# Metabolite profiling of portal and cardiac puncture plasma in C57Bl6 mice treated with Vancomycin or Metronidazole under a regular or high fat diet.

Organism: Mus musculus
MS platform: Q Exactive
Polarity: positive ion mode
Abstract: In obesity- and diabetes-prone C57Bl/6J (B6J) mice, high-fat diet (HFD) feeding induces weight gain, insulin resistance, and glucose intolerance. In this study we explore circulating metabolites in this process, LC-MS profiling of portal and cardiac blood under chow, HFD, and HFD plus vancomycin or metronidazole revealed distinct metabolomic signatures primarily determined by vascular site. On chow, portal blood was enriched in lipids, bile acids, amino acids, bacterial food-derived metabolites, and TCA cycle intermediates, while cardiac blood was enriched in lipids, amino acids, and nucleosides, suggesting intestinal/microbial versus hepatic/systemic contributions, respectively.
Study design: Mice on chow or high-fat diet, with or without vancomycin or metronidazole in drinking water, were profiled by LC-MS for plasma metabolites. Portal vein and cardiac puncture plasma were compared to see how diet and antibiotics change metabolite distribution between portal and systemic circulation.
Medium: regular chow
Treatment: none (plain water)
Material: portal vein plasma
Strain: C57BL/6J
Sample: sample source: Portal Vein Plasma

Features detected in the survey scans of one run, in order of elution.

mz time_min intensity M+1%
240.151 5.11 1.7e5 -
493.350 5.12 2.2e5 58
190.106 5.13 8.7e5 -
416.282 5.13 3.1e5 -
85.039 5.13 2.2e5 -
390.102 5.14 2.7e5 -
682.979 5.14 1.9e5 -
305.082 5.14 1.6e5 -
573.404 5.15 3.6e5 -
219.025 5.15 3.5e5 7
391.099 5.15 8.5e5 -
140.999 5.15 4.8e5 -
212.088 5.16 2.6e5 -
307.024 5.17 4.5e5 -
711.497 5.17 1.9e5 -
383.113 5.17 1.7e5 -
283.173 5.17 1.0e6 15
328.230 5.17 4.4e5 15
301.203 5.17 3.2e5 -
358.241 5.17 2.1e5 -
320.094 5.17 3.9e5 -
263.072 5.18 1.1e6 11
83.060 5.18 1.0e6 -
166.071 5.18 4.3e5 -
573.906 5.18 3.0e5 -
300.199 5.18 2.4e6 -
298.112 5.18 1.3e6 16
682.477 5.18 2.7e5 35
103.050 5.18 2.5e5 -
196.125 5.18 1.9e5 -
116.070 5.19 2.2e5 -
74.096 5.20 2.1e6 -
544.384 5.20 3.3e5 59
305.155 5.20 1.8e5 -
284.205 5.20 3.3e5 -
280.148 5.21 5.9e5 -
240.179 5.21 3.6e5 -
235.091 5.21 1.8e5 -
653.458 5.21 3.4e5 70
273.046 5.23 5.4e5 10
